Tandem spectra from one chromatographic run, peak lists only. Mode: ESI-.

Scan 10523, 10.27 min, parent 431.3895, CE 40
• 114.9875|2
• 130.9830|6
• 134.9639|1
• 141.0760|1
• 152.9959|2
• 158.9779|17
• 159.0271|2
• 165.0552|10
• 211.2544|1
• 226.9656|10
• 282.9954|2
• 300.9830|6
• 301.0197|3
• 389.3810|5
• 423.2862|2
• 431.3907|100

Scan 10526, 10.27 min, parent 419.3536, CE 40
• 111.9637|7
• 123.0451|8
• 136.0533|21
• 151.0754|37
• 154.0033|6
• 214.2485|26
• 214.2743|82
• 215.7521|8
• 300.9833|27
• 399.2328|8
• 419.3575|100

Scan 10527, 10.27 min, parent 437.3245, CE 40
• 112.9855|10
• 164.9285|34
• 176.2073|9
• 214.2320|33
• 214.2711|42
• 232.9189|13
• 300.9808|17
• 323.1712|11
• 323.3315|40
• 369.3380|100

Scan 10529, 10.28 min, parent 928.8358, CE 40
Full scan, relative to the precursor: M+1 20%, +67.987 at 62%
• 65.0979|16
• 99.9342|18
• 137.0745|19
• 147.0103|16
• 216.8118|20
• 301.0064|100
• 385.4309|18
• 710.2712|42

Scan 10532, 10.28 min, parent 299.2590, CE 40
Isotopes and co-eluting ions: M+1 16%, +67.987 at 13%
• 79.9570|9
• 98.9556|4
• 150.9892|5
• 238.9947|5
• 250.9959|5
• 253.2537|45
• 278.9911|11
• 282.9951|21
• 299.2593|100

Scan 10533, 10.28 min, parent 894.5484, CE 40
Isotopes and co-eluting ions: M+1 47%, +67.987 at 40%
• 64.9955|24
• 112.9856|29
• 300.9851|100
• 463.4543|32
• 513.3723|28

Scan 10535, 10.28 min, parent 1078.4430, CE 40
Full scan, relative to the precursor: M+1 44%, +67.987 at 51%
• 128.0651|9
• 158.9403|9
• 215.0944|11
• 215.1189|100
• 234.8549|8
• 255.9043|11
• 265.0703|9
• 279.2355|14
• 335.9647|9
• 346.0665|9
• 584.6443|11
• 647.0676|8
• 738.5185|14

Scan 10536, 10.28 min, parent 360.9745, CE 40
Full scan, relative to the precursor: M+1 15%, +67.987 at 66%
• 89.0232|83
• 91.1039|8
• 96.9592|10
• 112.9858|29
• 157.0108|100
• 250.8148|8
• 263.1071|9
• 293.1833|23
• 300.9613|13
• 301.0050|60
• 321.0010|9
• 340.9932|10

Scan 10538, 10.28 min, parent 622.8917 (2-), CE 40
• 118.7806|28
• 130.7484|26
• 140.2358|28
• 219.5495|28
• 221.6238|48
• 221.6441|54
• 255.2344|35
• 300.9881|100
• 334.0536|29
• 648.1300|34
• 701.6658|30
• 799.5268|27
• 804.7454|27
• 812.0023|29
• 932.2749|31

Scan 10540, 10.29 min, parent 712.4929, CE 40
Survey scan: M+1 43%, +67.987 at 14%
• 78.9579|49
• 90.9124|3
• 100.1325|4
• 151.1903|3
• 152.9950|54
• 253.2175|32
• 255.2055|4
• 255.2329|100
• 279.2330|69
• 300.9759|17
• 534.7397|5
• 658.4781|3
• 710.8270|7
• 712.4927|66

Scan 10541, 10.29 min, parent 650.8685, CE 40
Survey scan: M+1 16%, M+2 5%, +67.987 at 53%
• 174.9558|61
• 300.9873|100
• 440.1100|53
• 585.5355|51

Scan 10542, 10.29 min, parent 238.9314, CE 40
• 74.9903|4
• 91.0209|6
• 102.9557|63
• 112.9858|4
• 149.0099|2
• 190.9943|3
• 218.9881|2
• 222.9928|3
• 223.0281|100

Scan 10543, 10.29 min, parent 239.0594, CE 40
• 74.9897|6
• 91.0210|8
• 102.9558|59
• 112.9848|5
• 149.0093|2
• 190.9933|3
• 218.9875|2
• 223.0282|100
• 239.0613|3

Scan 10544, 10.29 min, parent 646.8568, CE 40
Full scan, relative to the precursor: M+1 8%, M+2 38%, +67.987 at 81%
• 101.1228|19
• 179.2236|21
• 300.9636|49
• 301.0043|100

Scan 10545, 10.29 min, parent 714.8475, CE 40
• 78.9579|33
• 96.9689|3
• 152.9950|34
• 255.2329|100
• 279.2339|2
• 300.9734|2
• 458.2676|3

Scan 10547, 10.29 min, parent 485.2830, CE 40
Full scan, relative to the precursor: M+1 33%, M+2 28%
• 53.9200|3
• 180.9938|4
• 300.9672|7
• 301.0086|17
• 364.4268|4
• 469.2589|4
• 485.2831|100

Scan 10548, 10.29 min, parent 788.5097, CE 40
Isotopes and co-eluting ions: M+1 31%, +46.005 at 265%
• 78.9584|13
• 276.8866|12
• 279.1160|11
• 279.2366|20
• 300.9921|100
• 317.0905|11
• 340.4168|12
• 458.9703|12
• 710.8597|32

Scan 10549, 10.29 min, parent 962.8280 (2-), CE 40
• 139.1322|32
• 221.6243|58
• 221.6448|55
• 243.8563|31
• 300.2257|33
• 300.9716|100
• 301.0360|50
• 997.7098|31
• 1569.2936|34
• 1759.1460|40

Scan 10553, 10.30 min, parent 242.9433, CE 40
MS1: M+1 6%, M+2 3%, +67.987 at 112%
• 118.9651|14
• 146.9602|71
• 160.9759|3
• 174.9305|3
• 174.9553|100

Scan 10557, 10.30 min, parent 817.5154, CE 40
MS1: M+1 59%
• 77.0050|15
• 80.9639|78
• 116.1456|15
• 299.9108|17
• 301.0045|100
• 442.0978|20
• 709.2845|37
• 709.4058|21

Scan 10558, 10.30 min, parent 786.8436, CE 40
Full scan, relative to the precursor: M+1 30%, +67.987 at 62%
• 62.4397|19
• 198.9099|9
• 213.7202|63
• 213.7464|100
• 300.9858|41

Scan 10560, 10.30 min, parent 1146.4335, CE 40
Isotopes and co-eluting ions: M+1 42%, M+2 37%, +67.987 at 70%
• 279.2357|26
• 300.9540|46
• 301.0100|100
• 311.2383|24
• 334.1456|25
• 389.7259|24
• 557.3456|27
• 712.0780|30
• 748.4337|26

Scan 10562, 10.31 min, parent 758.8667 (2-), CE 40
• 118.7540|15
• 132.9252|17
• 152.9953|19
• 189.3485|18
• 241.3704|19
• 288.7161|18
• 301.0007|100
• 529.9601|19
• 709.8500|29
• 789.3984|19
• 982.7422|22

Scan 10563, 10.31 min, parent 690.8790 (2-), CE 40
• 110.3042|10
• 111.8757|12
• 123.5749|14
• 147.9322|13
• 152.9942|17
• 215.8807|100
• 215.9059|22
• 232.7825|13
• 255.2334|25
• 301.0025|36
• 388.8684|13
• 919.3217|12

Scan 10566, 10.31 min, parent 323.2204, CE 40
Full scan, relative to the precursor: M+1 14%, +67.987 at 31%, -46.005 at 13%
• 178.9944|2
• 199.0010|3
• 216.9893|2
• 255.2051|4
• 255.2330|100
• 262.9947|3
• 279.2734|2
• 300.9845|5
• 302.9897|4
• 323.2207|60

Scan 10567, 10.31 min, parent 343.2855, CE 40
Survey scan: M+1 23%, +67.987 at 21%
• 69.9606|2
• 72.9919|23
• 75.0082|9
• 206.8989|4
• 209.7836|3
• 218.1303|2
• 267.2730|3
• 274.8886|3
• 300.9666|9
• 301.0113|12
• 302.9896|3
• 343.2851|100

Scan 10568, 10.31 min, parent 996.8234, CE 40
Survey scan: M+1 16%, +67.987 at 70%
• 221.8589|13
• 300.9899|100
• 302.9543|12
• 432.8519|14
• 536.5610|14
• 610.9494|12
• 710.0007|22

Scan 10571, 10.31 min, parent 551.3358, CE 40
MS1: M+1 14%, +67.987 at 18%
• 66.8836|9
• 78.9579|47
• 112.9857|32
• 152.9952|46
• 159.1021|48
• 237.9794|9
• 255.2332|100
• 301.0011|19
• 347.2262|11
• 391.2333|27
• 483.2773|21
• 551.3364|69

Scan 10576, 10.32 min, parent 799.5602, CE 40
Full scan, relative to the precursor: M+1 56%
• 77.9248|9
• 112.9860|11
• 215.1926|100
• 255.2369|11
• 300.9781|18
• 400.3396|9
• 481.4101|9
• 654.8409|12

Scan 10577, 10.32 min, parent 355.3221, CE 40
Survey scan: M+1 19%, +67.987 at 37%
• 99.9256|2
• 104.9270|1
• 115.9203|3
• 116.9287|4
• 218.9847|2
• 300.9679|4
• 301.0099|5
• 314.9880|2
• 326.9441|1
• 351.2747|1
• 355.3221|100

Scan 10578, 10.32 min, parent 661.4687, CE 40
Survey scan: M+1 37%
• 74.9065|8
• 133.0295|20
• 160.0172|13
• 161.0261|10
• 175.0414|25
• 214.8481|100
• 278.7042|8
• 300.9739|23
• 301.0139|13
• 587.4510|12
• 648.0525|11
• 661.4598|79

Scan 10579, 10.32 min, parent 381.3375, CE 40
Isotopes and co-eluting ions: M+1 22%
• 65.9379|4
• 96.9594|5
• 146.1600|3
• 146.9618|5
• 173.7947|4
• 174.9566|6
• 176.9604|6
• 211.1885|3
• 241.1827|5
• 287.0113|3
• 301.0074|15
• 320.9957|5
• 335.3358|7
• 340.9856|5
• 360.4229|4
• 361.0048|5
• 363.3316|7
• 381.3344|100

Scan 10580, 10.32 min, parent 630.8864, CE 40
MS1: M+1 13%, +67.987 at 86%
• 55.0497|28
• 300.9704|100
• 301.0143|84
• 501.2040|25

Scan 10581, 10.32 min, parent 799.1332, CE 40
• 300.9764|100
• 376.3347|23
• 557.2328|23
• 696.3730|21

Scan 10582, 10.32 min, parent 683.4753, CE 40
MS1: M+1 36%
• 52.5074|23
• 61.5719|25
• 62.4834|29
• 66.9745|29
• 221.6358|63
• 221.6571|48
• 300.9914|100
• 301.0510|32

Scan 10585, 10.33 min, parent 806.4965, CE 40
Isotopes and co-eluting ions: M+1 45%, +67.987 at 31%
• 78.9582|17
• 105.9409|8
• 152.9968|10
• 157.9917|8
• 218.0311|52
• 227.8395|8
• 279.2331|100
• 300.9919|18
• 343.8712|9
• 356.1465|8
• 677.8798|8
• 738.5175|17
• 746.8517|8

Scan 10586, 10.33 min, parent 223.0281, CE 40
• 74.9896|8
• 92.9948|1
• 93.0001|2
• 112.9858|1
• 116.9951|1
• 149.0088|7
• 150.9894|1
• 154.9945|1
• 182.9890|1
• 202.9951|1
• 206.9966|4
• 223.0280|100

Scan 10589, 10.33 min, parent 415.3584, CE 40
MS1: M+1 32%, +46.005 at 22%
• 112.9848|4
• 129.9713|3
• 249.8777|3
• 279.2329|20
• 300.9839|17
• 347.2225|6
• 367.3387|3
• 370.9660|3
• 415.3606|100

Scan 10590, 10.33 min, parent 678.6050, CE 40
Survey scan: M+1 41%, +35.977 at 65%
• 57.9052|17
• 108.9921|18
• 300.9620|34
• 301.0047|100
• 335.3366|33
• 471.1192|18
• 485.3000|21
• 613.6749|21
• 678.6147|94

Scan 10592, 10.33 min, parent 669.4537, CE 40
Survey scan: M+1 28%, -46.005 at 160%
• 78.9579|19
• 106.1283|8
• 152.9959|21
• 203.7938|9
• 231.1386|10
• 255.2330|69
• 300.9922|100
• 323.2249|24
• 391.2290|14
• 417.6870|9
• 503.5989|9

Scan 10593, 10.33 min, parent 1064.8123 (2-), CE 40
• 208.2557|28
• 221.6373|53
• 221.6579|51
• 300.9535|93
• 301.0191|100
• 711.8666|36
• 1444.2950|32

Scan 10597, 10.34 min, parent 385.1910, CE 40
• 112.9845|100
• 180.9725|16
• 248.9606|15
• 355.1803|3
• 385.1912|16

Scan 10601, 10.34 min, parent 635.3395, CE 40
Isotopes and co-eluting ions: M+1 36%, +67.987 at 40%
• 112.9861|15
• 125.0971|12
• 300.9988|100
• 521.3478|14

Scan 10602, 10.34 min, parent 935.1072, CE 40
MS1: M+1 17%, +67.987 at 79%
• 74.5353|13
• 81.9480|14
• 217.9087|100
• 300.9996|17

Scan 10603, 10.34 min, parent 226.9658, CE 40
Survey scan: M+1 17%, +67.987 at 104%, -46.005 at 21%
• 70.9985|4
• 76.9510|4
• 86.9932|8
• 92.9951|5
• 102.9883|11
• 114.9889|16
• 128.9963|4
• 130.9827|83
• 140.9962|5
• 142.9935|17
• 158.9778|100
• 163.0004|15
• 178.9941|12
• 181.0719|5
• 187.0018|5
• 206.9900|13
• 210.9760|5
• 211.1926|4

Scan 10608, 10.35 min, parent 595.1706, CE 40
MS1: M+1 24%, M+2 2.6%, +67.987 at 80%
• 112.9844|100
• 180.9721|12
• 248.9606|16
• 255.2327|39
• 300.9981|7
• 323.2202|46
• 391.2067|11
• 459.1942|10

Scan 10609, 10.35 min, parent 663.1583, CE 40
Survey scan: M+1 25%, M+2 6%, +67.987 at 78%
• 112.9847|100
• 133.0295|18
• 147.9200|11
• 160.0175|18
• 175.0408|28
• 180.9738|13
• 248.9625|25
• 255.2364|33
• 300.9898|85
• 323.2244|39
• 385.1952|18
• 459.2013|24
• 462.3826|13

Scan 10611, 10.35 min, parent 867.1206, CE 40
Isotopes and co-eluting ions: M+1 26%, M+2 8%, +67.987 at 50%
• 300.9845|100
• 309.3754|19
• 446.8079|21
• 599.8987|19

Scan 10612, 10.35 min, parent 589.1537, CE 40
• 112.9845|100
• 146.9604|4
• 174.9554|6
• 180.9724|20
• 214.1174|5
• 214.1436|5
• 242.9470|2
• 248.9323|3
• 248.9604|55
• 316.9479|32
• 384.9374|4
• 385.1909|9
• 453.1778|3

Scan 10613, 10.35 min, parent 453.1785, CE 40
• 112.9844|100
• 146.9608|3
• 174.9554|3
• 180.9723|23
• 248.9603|40
• 301.0016|2
• 316.9481|5
• 385.1910|10

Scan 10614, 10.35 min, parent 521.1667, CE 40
• 112.9845|100
• 146.9621|2
• 174.9555|5
• 180.9725|15
• 213.9127|3
• 213.9386|7
• 248.9604|45
• 255.2370|2
• 316.9476|15
• 385.1915|7

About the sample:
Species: Triticum aestivum
MS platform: Thermo Q Exactive HF-X Orbitrap
This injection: extract: 80% methanol; method: negative polarity, C18; strain: Zhengmai 7698; material: grain; cultivar: ZM7698; sample source: wheat grains
Title: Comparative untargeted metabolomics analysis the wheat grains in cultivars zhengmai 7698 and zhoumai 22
